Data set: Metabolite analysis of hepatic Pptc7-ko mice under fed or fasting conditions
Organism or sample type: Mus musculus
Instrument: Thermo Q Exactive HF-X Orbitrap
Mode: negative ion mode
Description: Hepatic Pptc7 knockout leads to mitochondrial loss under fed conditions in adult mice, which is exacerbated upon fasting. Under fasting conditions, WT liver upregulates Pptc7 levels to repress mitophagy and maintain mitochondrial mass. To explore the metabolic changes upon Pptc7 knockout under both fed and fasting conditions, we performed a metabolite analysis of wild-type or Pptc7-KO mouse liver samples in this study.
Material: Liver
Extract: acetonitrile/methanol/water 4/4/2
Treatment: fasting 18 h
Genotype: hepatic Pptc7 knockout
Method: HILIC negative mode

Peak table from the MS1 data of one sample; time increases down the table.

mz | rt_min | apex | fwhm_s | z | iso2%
167.931 | 6.87 | 7.4e5 | 37 | - | -
114.935 | 6.87 | 7.4e5 | 3 | - | -
352.858 | 6.87 | 7.0e5 | 23 | - | -
597.291 | 6.87 | 6.9e5 | 9 | - | -
156.000 | 6.88 | 2.9e6 | 337 | - | -
244.897 | 6.88 | 6.5e5 | 21 | - | -
174.961 | 6.89 | 6.3e5 | 24 | - | -
516.288 | 6.91 | 1.4e6 | 4 | - | -
94.980 | 6.94 | 4.2e6 | 125 | - | -
116.927 | 6.94 | 1.8e6 | 5 | - | -
116.024 | 6.94 | 1.7e6 | 7 | 1 | -
124.001 | 6.95 | 2.1e6 | 8 | - | -
85.003 | 6.95 | 1.7e6 | 7 | - | -
136.990 | 6.95 | 1.4e6 | 203 | - | -
91.029 | 6.96 | 1.1e6 | 3 | - | -
349.076 | 6.96 | 8.0e5 | 7 | - | -
946.578 | 6.96 | 7.5e5 | 8 | - | -
967.551 | 6.96 | 6.5e5 | 6 | 1 | -
174.954 | 6.97 | 3.0e6 | 25 | - | -
156.943 | 6.97 | 6.9e5 | 14 | - | -
173.957 | 6.97 | 4.6e6 | 24 | - | -
155.946 | 6.97 | 8.9e5 | 26 | - | -
233.978 | 6.97 | 6.2e5 | 23 | 1 | -
176.038 | 6.99 | 3.7e6 | 9 | 1 | 5
111.008 | 6.99 | 2.5e6 | 3 | - | -
84.044 | 6.99 | 7.1e5 | 21 | - | -
890.592 | 7.01 | 3.7e6 | 6 | 1 | -
909.549 | 7.01 | 2.1e6 | 5 | 1 | 29
899.565 | 7.01 | 7.3e5 | 6 | 1 | -
170.996 | 7.03 | 2.6e6 | 14 | - | -
237.091 | 7.04 | 5.0e6 | 19 | 1 | 6
147.029 | 7.04 | 6.5e5 | 39 | - | -
790.538 | 7.05 | 3.7e6 | 5 | 1 | 24
847.560 | 7.05 | 2.3e6 | 7 | 1 | 28
871.534 | 7.05 | 1.4e6 | 4 | 1 | 17
881.519 | 7.05 | 9.1e5 | 5 | 1 | -
263.140 | 7.05 | 9.0e5 | 5 | - | -
500.278 | 7.05 | 7.1e5 | 28 | - | -
851.597 | 7.05 | 6.8e5 | 7 | 1 | -
766.539 | 7.06 | 3.8e6 | 8 | 1 | -
823.561 | 7.06 | 2.1e6 | 7 | 1 | -
71.013 | 7.06 | 2.0e6 | 45 | - | -
794.571 | 7.06 | 1.2e6 | 6 | 1 | 14
867.549 | 7.06 | 1.2e6 | 6 | 1 | -
134.046 | 7.06 | 1.2e6 | 47 | - | -
137.986 | 7.06 | 1.1e6 | 94 | - | -
843.549 | 7.06 | 1.1e6 | 7 | 1 | -
863.561 | 7.06 | 6.6e5 | 10 | - | -
854.591 | 7.06 | 6.1e5 | 6 | 1 | 26
124.987 | 7.06 | 6.0e5 | 10 | - | -
162.022 | 7.07 | 5.0e6 | 12 | - | -
229.155 | 7.07 | 3.4e6 | 7 | 1 | -
111.008 | 7.07 | 2.6e6 | 10 | - | -
98.024 | 7.07 | 1.7e6 | 5 | - | -
87.008 | 7.07 | 1.2e6 | 45 | - | -
191.019 | 7.07 | 1.2e6 | 90 | - | -
838.560 | 7.08 | 2.6e6 | 7 | 1 | -
480.309 | 7.08 | 1.2e6 | 27 | - | -
478.294 | 7.08 | 7.9e5 | 22 | - | -
91.029 | 7.08 | 9.9e5 | 5 | - | -
825.575 | 7.08 | 8.5e5 | 8 | - | -
174.012 | 7.08 | 5.7e5 | 14 | - | -
175.024 | 7.09 | 1.4e6 | 7 | - | -
146.027 | 7.10 | 1.5e6 | 10 | - | -
476.278 | 7.10 | 6.6e5 | 25 | 1 | -
799.561 | 7.11 | 5.5e6 | 7 | 1 | 25
861.549 | 7.11 | 3.6e6 | 4 | 1 | -
859.531 | 7.11 | 3.4e6 | 6 | 1 | -
770.570 | 7.11 | 1.9e6 | 6 | 1 | -
210.043 | 7.11 | 1.8e6 | 13 | - | -
208.985 | 7.11 | 1.7e6 | 10 | - | -
820.554 | 7.11 | 1.3e6 | 10 | 1 | -
830.591 | 7.11 | 1.1e6 | 6 | 1 | 25
827.594 | 7.11 | 1.1e6 | 5 | - | -
740.523 | 7.11 | 9.3e5 | 7 | 1 | -
769.557 | 7.11 | 7.0e5 | 6 | - | -
114.935 | 7.12 | 1.3e6 | 20 | - | -
802.558 | 7.12 | 1.3e6 | 7 | 1 | -
116.933 | 7.12 | 6.4e5 | 34 | - | -
210.982 | 7.12 | 5.7e5 | 10 | - | -
145.050 | 7.13 | 9.8e5 | 22 | - | -
122.975 | 7.13 | 7.5e5 | 7 | - | -
84.950 | 7.14 | 1.8e6 | 12 | - | -
833.519 | 7.15 | 2.4e6 | 4 | 1 | 18
790.563 | 7.15 | 1.5e6 | 5 | 1 | -
232.979 | 7.16 | 5.4e6 | 7 | - | -
173.957 | 7.16 | 3.8e6 | 7 | 1 | 3
819.550 | 7.16 | 2.7e6 | 10 | - | -
792.577 | 7.16 | 2.7e6 | 5 | 1 | -
174.954 | 7.16 | 2.3e6 | 9 | - | -
788.546 | 7.16 | 9.5e5 | 6 | 1 | -
91.029 | 7.17 | 1.2e6 | 4 | - | -
135.030 | 7.17 | 6.3e5 | 6 | - | -
292.891 | 7.18 | 3.6e6 | 6 | - | -
233.924 | 7.18 | 2.4e6 | 7 | 1 | -
898.579 | 7.18 | 2.1e6 | 8 | 1 | -
292.946 | 7.18 | 1.9e6 | 7 | - | -
234.921 | 7.18 | 1.7e6 | 7 | - | -
349.076 | 7.18 | 1.6e6 | 5 | 1 | -
370.868 | 7.18 | 1.1e6 | 6 | 1 | 15
